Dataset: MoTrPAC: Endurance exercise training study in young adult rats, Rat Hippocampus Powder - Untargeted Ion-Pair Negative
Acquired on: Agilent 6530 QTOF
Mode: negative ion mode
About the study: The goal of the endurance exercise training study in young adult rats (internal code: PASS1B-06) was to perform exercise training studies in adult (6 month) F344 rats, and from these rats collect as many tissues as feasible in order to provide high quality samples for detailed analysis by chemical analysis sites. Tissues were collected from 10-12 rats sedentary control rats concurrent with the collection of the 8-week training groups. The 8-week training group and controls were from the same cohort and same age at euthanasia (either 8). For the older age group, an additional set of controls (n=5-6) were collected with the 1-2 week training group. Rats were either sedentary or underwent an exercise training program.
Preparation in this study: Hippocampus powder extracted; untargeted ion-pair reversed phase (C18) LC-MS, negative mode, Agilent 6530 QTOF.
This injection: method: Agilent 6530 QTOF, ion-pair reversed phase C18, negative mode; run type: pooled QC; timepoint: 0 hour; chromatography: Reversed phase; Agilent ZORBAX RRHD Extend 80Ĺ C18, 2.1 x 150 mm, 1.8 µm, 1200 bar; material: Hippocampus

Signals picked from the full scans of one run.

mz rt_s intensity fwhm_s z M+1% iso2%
354.958 67 3.1e3 9 - - -
999.961 67 3.0e3 8 1 69 -
486.026 67 3.0e3 9 - - -
1107.424 67 3.0e3 7 - - -
1026.858 67 2.7e3 7 - - -
1175.898 67 2.7e3 8 - - -
1049.946 67 2.5e3 11 - - -
536.948 67 2.4e3 8 - - -
1125.959 67 2.1e3 8 1 95 -
1159.917 67 2.1e3 8 - - -
1058.437 67 2.0e3 8 - - -
520.971 67 2.0e3 12 - - -
1149.932 67 2.0e3 7 - - -
1025.985 68 4.2e3 9 - - -
1131.917 68 3.8e3 7 - - -
1178.903 68 3.6e3 6 - - -
1155.430 68 3.5e3 8 - - -
1043.967 68 3.5e3 11 - - -
1033.932 68 3.4e3 7 - - -
1171.409 68 3.2e3 6 - - -
1039.911 68 3.1e3 6 - - -
1073.420 68 2.9e3 6 - - -
1017.441 68 2.6e3 6 - - -
1179.397 68 2.5e3 5 - - -
1096.897 68 2.5e3 4 - - -
897.001 68 2.4e3 6 - - -
1157.441 69 2.1e3 6 - - -
1017.954 71 4.0e3 7 - - -
286.978 74 3.6e3 4 - - -
242.080 74 2.1e3 4 - - -
660.156 75 4.3e3 4 - - -
1103.291 75 3.9e3 4 - - -
926.201 75 1.7e3 4 - - -
973.208 76 3.4e3 3 - - -
125.010 76 2.9e3 8 - - -
459.142 76 1.8e3 5 - - -
521.033 76 1.4e3 4 - - -
364.092 77 1.9e3 5 - - -
596.165 77 1.7e3 6 - - -
466.125 77 1.4e3 8 - - -
993.307 77 1.1e3 7 - - -
1030.396 78 4.3e3 5 1 61 -
726.217 78 3.9e3 3 - - -
432.129 78 2.6e3 6 - - -
727.232 78 2.5e3 3 - - -
664.304 78 1.5e3 5 - - -
132.924 78 1.3e3 7 - - -
111.947 78 1.2e3 5 - - -
126.005 79 4.2e3 9 - - -
601.202 79 3.9e3 5 - - -
470.133 79 2.2e3 4 - - -
1125.481 79 1.4e3 4 - - -
438.150 79 1.4e3 5 - - -
411.076 79 1.1e3 5 - - -
256.050 80 2.5e3 6 - - -
407.201 80 2.5e3 5 - - -
669.340 80 2.1e3 5 - - -
1057.420 80 1.3e3 5 - - -
1188.577 80 1.0e3 4 - - -
801.336 80 1.0e3 4 - - -
1073.396 81 3.6e3 5 1 39 37
1079.451 81 2.7e3 5 - - -
628.178 81 9.5e2 6 - - -
941.407 81 9.1e2 6 - - -
589.261 82 3.0e3 4 - - -
670.265 82 1.8e3 5 - - -
139.985 82 1.6e3 7 - - -
277.060 82 1.5e3 6 - - -
226.039 82 1.4e3 13 - - -
664.213 82 1.2e3 5 - - -
796.286 82 1.2e3 4 - - -
669.203 82 1.1e3 7 - - -
569.211 83 3.8e3 3 - - -
283.113 83 1.8e3 6 - - -
353.096 83 1.7e3 4 - - -
716.286 84 4.2e3 6 - - -
271.081 84 2.0e3 4 - - -
1109.492 84 1.8e3 5 - - -
768.282 85 3.6e3 4 - - -
454.147 85 3.3e3 4 - - -
543.169 85 2.8e3 3 - - -
857.305 85 2.7e3 3 - - -
1040.370 85 2.6e3 4 - - -
627.264 85 2.1e3 4 - - -
988.376 85 1.7e3 4 - - -
496.192 85 1.6e3 6 - - -
879.285 85 1.6e3 4 1 61 -
998.323 85 1.4e3 4 - - -
951.345 85 1.4e3 4 - - -
1191.322 85 1.3e3 6 - - -
397.113 85 1.2e3 4 - - -
778.232 86 4.2e3 5 1 27 -
694.139 86 3.4e3 4 - - -
422.050 86 3.2e3 6 - - -
909.302 86 2.9e3 4 - - -
553.120 86 2.5e3 5 - - -
1050.320 86 2.3e3 4 - - -
684.188 86 2.2e3 4 - - -
1008.273 86 2.2e3 5 1 40 -
617.147 86 2.2e3 5 - - -
748.215 86 1.6e3 4 - - -
566.161 86 1.3e3 17 - - -
1117.198 86 1.1e3 6 - - -
591.069 86 9.9e2 5 - - -
961.296 86 9.6e2 5 - - -
825.209 86 9.6e2 4 - - -
919.251 87 3.9e3 6 1 40 -
835.157 87 3.9e3 4 - - -
1018.223 87 3.8e3 5 1 26 -
758.167 87 2.4e3 6 - - -
1060.272 87 2.3e3 6 1 57 -
1030.251 87 2.1e3 4 1 33 -
998.158 87 2.0e3 6 - - -
889.234 87 1.8e3 4 1 47 -
847.187 87 1.7e3 4 - - -
905.207 87 1.4e3 4 - - -
941.234 87 1.3e3 6 - - -
873.107 87 1.3e3 5 - - -
1171.273 87 1.2e3 4 - - -
800.213 87 9.0e2 6 - - -
476.128 87 8.9e2 4 - - -
78.960 88 3.7e3 16 - - -
899.186 88 2.4e3 6 - - -
1040.203 88 2.2e3 5 - - -
1181.225 88 2.1e3 5 - - -
915.157 88 1.9e3 5 - - -
976.176 88 1.8e3 6 - - -
1139.176 88 1.7e3 6 - - -
1159.241 88 1.7e3 6 1 46 -
1056.173 88 1.5e3 6 - - -
1014.126 88 1.4e3 7 - - -
1197.195 88 1.4e3 4 - - -
857.137 88 1.3e3 7 - - -
1102.313 88 1.3e3 5 - - -
1082.250 88 1.2e3 7 - - -
988.206 88 1.1e3 5 - - -
1078.156 88 1.1e3 10 - - -
1036.112 88 1.1e3 7 - - -
774.138 88 1.1e3 5 - - -
1061.014 88 9.9e2 20 - - -
921.168 88 9.7e2 5 - - -
780.149 88 9.6e2 5 - - -
1020.140 88 9.1e2 7 - - -
607.120 88 9.1e2 15 - - -
506.144 89 2.3e3 11 - - -
669.145 89 1.5e3 15 - - -
1098.228 89 1.1e3 5 - - -
1062.181 89 1.1e3 5 - - -
1155.148 89 1.0e3 9 - - -
810.163 90 2.1e3 12 1 39 -
1112.264 90 2.0e3 8 1 38 -
967.154 90 1.5e3 11 - - -
1073.137 90 9.0e2 14 - - -
647.163 91 4.3e3 11 1 21 -
627.098 91 3.6e3 15 - - -
1066.124 91 3.0e3 14 1 39 46
1029.173 91 2.0e3 13 - - -
971.246 91 1.8e3 9 1 27 -
790.099 91 1.8e3 16 - - -
830.228 91 1.7e3 6 - - -
1033.990 91 1.7e3 10 - - -
465.101 91 1.6e3 14 - - -
806.069 91 1.6e3 17 - - -
1192.174 91 1.4e3 12 - - -
1094.119 91 1.3e3 16 - - -
989.135 91 1.3e3 12 - - -
826.136 91 1.2e3 11 - - -
926.110 91 1.2e3 14 - - -
1148.124 91 1.1e3 9 - - -
746.135 92 4.0e3 11 1 21 -
1092.200 92 3.9e3 8 1 27 -
931.117 92 2.2e3 14 1 24 -
643.070 92 2.0e3 14 - - -
985.125 92 1.4e3 11 - - -
1106.074 92 1.3e3 11 - - -
1130.152 92 1.3e3 11 - - -
1114.181 92 1.2e3 15 - - -
689.208 92 9.0e2 9 - - -
1171.189 92 9.0e2 9 1 92 -
1169.191 93 4.2e3 12 - - -
784.088 93 3.3e3 14 - - -
951.182 93 2.9e3 11 1 24 -
1127.144 93 2.9e3 11 1 49 -
1072.138 93 2.6e3 13 - - -
1108.171 93 1.8e3 12 1 37 -
802.057 93 1.2e3 16 - - -
1093.197 93 1.1e3 10 - - -
1084.092 93 1.1e3 12 - - -
174.041 93 1.0e3 16 - - -
986.126 94 3.9e3 12 1 34 -
601.021 94 3.6e3 15 - - -
925.107 94 3.2e3 14 - - -
1165.096 94 2.7e3 13 - - -
947.088 94 2.2e3 15 - - -
563.069 94 2.2e3 14 - - -
901.024 94 1.3e3 14 - - -
987.045 94 1.2e3 12 - - -
965.057 94 1.1e3 16 - - -
923.009 94 1.1e3 13 - - -
1104.075 94 1.0e3 17 1 39 -
628.100 94 9.5e2 10 - - -
1126.143 94 9.2e2 13 - - -
1042.050 94 9.1e2 11 - - -
1030.172 94 9.0e2 10 - - -
867.089 94 4.0e3 13 1 29 -
726.070 94 3.5e3 15 - - -
1088.108 94 3.1e3 13 1 26 -
1062.027 94 1.4e3 23 - - -
824.038 94 1.3e3 16 - - -
943.074 94 1.3e3 12 - - -
611.147 94 8.9e2 23 - - -
1101.982 94 8.8e2 11 - - -
585.051 95 3.7e3 15 1 17 -
303.013 95 3.7e3 19 - - -
1008.107 95 3.6e3 13 1 29 -
883.058 95 2.9e3 14 1 36 -
460.004 95 2.7e3 18 - - -
742.041 95 2.6e3 14 1 24 26
1024.077 95 2.6e3 13 1 37 -
748.052 95 2.1e3 14 - - -
1046.060 95 2.1e3 14 - - -
1110.089 95 2.0e3 16 - - -
1170.191 95 1.7e3 13 - - -
769.120 95 1.5e3 11 - - -
486.080 95 1.3e3 20 - - -
1193.091 95 1.2e3 13 - - -
1144.030 95 9.6e2 13 - - -
903.022 95 9.2e2 9 - - -
925.004 95 9.0e2 12 - - -
889.071 96 1.9e3 15 - - -
318.986 96 1.8e3 18 - - -
607.033 96 1.7e3 18 - - -
969.069 96 1.4e3 15 - - -
618.990 96 1.2e3 12 - - -
314.028 96 1.1e3 15 - - -
1084.013 96 9.7e2 11 - - -
661.037 96 9.3e2 8 - - -
1168.103 96 8.9e2 15 - - -
1171.107 97 2.3e3 14 - - -
764.023 97 2.3e3 17 - - -
905.041 97 2.3e3 14 1 32 -
1187.079 97 2.2e3 13 1 37 -
1030.089 97 2.1e3 13 - - -
1068.044 97 1.6e3 15 - - -
1064.027 97 1.1e3 11 - - -
1086.010 97 1.0e3 13 - - -
477.969 97 9.7e2 19 - - -
239.938 98 3.8e3 10 - - -
1052.073 98 1.6e3 8 - - -
911.053 98 1.5e3 16 - - -
770.034 98 1.3e3 18 - - -
803.972 98 1.2e3 8 - - -
384.086 98 1.1e3 7 - - -
1126.059 98 1.0e3 15 - - -
1128.056 98 1.0e3 15 - - -
944.989 98 9.9e2 13 - - -
383.098 99 2.4e3 8 - - -
927.021 99 2.0e3 11 - - -
921.013 99 1.1e3 12 - - -
807.984 99 1.0e3 14 - - -
1107.994 99 1.0e3 9 - - -
178.885 99 9.2e2 11 - - -
801.975 99 8.9e2 19 - - -
1105.986 99 8.9e2 10 - - -
466.014 100 2.1e3 12 - - -
623.005 100 1.8e3 18 - - -
481.988 100 1.7e3 12 - - -
302.065 100 1.3e3 11 - - -
1090.023 100 1.2e3 15 - - -
629.016 100 1.0e3 11 - - -
1132.074 100 9.9e2 16 - - -
786.005 101 2.0e3 9 - - -
644.988 101 1.0e3 19 - - -
1148.039 101 9.7e2 13 - - -
243.063 102 1.8e3 12 - - -
239.071 102 1.3e3 18 - - -
1166.006 102 1.2e3 19 - - -
311.045 103 1.0e3 9 - - -
474.046 104 1.0e3 6 - - -
111.020 105 2.2e3 6 - - -
148.044 106 1.7e3 12 - - -
194.906 106 1.1e3 24 - - -
490.009 106 1.0e3 10 - - -
395.062 107 9.2e2 8 - - -
124.008 108 2.7e3 17 - - -
230.046 108 2.7e3 8 - - -
319.077 108 1.7e3 5 - - -
114.935 108 1.2e3 8 - - -
388.037 108 1.1e3 9 - - -
61.989 108 1.1e3 13 - - -
477.067 108 1.1e3 5 - - -
491.019 108 1.1e3 9 - - -
559.067 108 9.3e2 6 - - -
476.056 109 1.1e3 5 - - -
1165.979 109 9.7e2 7 - - -
469.031 109 9.6e2 12 - - -
216.854 110 1.3e3 25 - - -
570.015 110 1.1e3 11 - - -
143.992 110 1.0e3 7 - - -
488.010 110 1.0e3 10 - - -
565.996 110 1.0e3 15 - - -
130.944 111 2.1e3 11 - - -
217.004 112 2.0e3 24 - - -
645.996 112 1.1e3 11 - - -
714.950 112 9.0e2 15 - - -
141.017 113 3.3e3 9 - - -
480.984 113 1.3e3 18 - - -
463.013 113 1.2e3 21 - - -
1037.931 114 4.0e3 113 1 42 -
381.009 114 1.0e3 18 - - -
556.971 115 1.6e3 19 - - -
558.970 115 1.4e3 9 - - -
965.993 115 9.4e2 20 - - -
538.999 116 1.6e3 11 - - -
638.974 116 1.4e3 11 - - -
321.021 116 1.1e3 5 - - -
397.006 117 2.5e3 11 - - -
621.004 117 1.3e3 11 - - -
654.975 118 1.1e3 6 - - -
554.992 118 1.0e3 4 - - -
430.972 118 8.9e2 10 - - -
234.957 119 3.8e3 10 - - -
293.051 119 3.6e3 10 - - -
414.979 119 1.2e3 11 - - -
588.968 119 1.2e3 8 - - -
408.960 119 1.1e3 4 - - -
472.990 119 9.1e2 11 - - -
479.011 120 1.7e3 10 - - -
533.039 120 1.7e3 10 - - -
609.059 120 1.3e3 8 - - -
566.981 120 1.2e3 10 - - -
1079.945 120 1.2e3 13 - - -
315.003 120 9.2e2 9 - - -
512.968 120 9.0e2 6 - - -
451.040 121 2.2e3 10 - - -
220.009 121 1.6e3 10 - - -
572.970 121 1.4e3 10 - - -
397.032 121 1.3e3 8 - - -
561.005 121 1.2e3 11 - - -
642.993 121 1.1e3 11 - - -
527.051 121 1.0e3 8 - - -
408.990 121 9.4e2 6 - - -
574.976 122 1.4e3 5 - - -
375.050 122 9.9e2 6 - - -
508.939 122 8.9e2 8 - - -
369.036 123 1.3e3 8 - - -
496.980 123 1.3e3 7 - - -
541.140 128 1.1e3 7 - - -
552.063 128 8.9e2 13 - - -
486.223 129 2.0e3 9 - - -
189.097 129 1.7e3 7 - - -
99.926 129 1.5e3 32 - - -
574.242 129 1.3e3 10 - - -
792.249 129 1.1e3 7 - - -
595.212 129 1.0e3 5 - - -
333.143 130 2.2e3 8 - - -
492.241 130 1.6e3 8 - - -
645.319 130 1.4e3 8 - - -
415.148 130 1.3e3 11 - - -
409.130 130 1.3e3 10 - - -
542.235 130 1.2e3 4 - - -
601.359 130 1.2e3 4 - - -
250.952 131 1.9e3 11 - - -
536.206 131 1.4e3 6 - - -
580.165 131 1.2e3 11 - - -
530.184 131 1.2e3 10 - - -
497.153 131 1.1e3 7 - - -
589.190 131 1.0e3 9 - - -
568.226 132 1.6e3 9 - - -
612.189 132 1.1e3 6 - - -
695.302 132 1.0e3 10 - - -
689.282 132 1.0e3 5 - - -
611.182 132 9.2e2 8 - - -
453.190 133 1.2e3 7 - - -
547.150 136 1.7e3 15 - - -
534.085 136 9.9e2 4 - - -
141.018 136 9.8e2 9 - - -
370.078 136 8.9e2 5 - - -
424.137 137 3.9e3 7 - - -
611.178 137 1.1e3 20 - - -
605.164 137 9.6e2 10 - - -
433.165 138 1.3e3 8 - - -
371.188 139 1.9e3 13 - - -
529.177 139 1.8e3 22 - - -
212.090 139 1.3e3 5 - - -
465.147 139 1.1e3 17 - - -
490.098 139 1.1e3 9 - - -
576.163 139 1.0e3 13 - - -
575.207 139 1.0e3 10 - - -
701.333 139 9.0e2 5 - - -
565.183 140 2.7e3 8 - - -
447.173 140 2.4e3 19 - - -
530.285 140 2.1e3 9 - - -
441.260 140 1.7e3 7 - - -
766.390 140 1.6e3 6 - - -
136.108 140 1.5e3 12 - - -
689.297 140 1.5e3 8 - - -
683.362 140 1.5e3 9 - - -
542.240 140 1.4e3 9 - - -
600.358 140 1.4e3 6 - - -
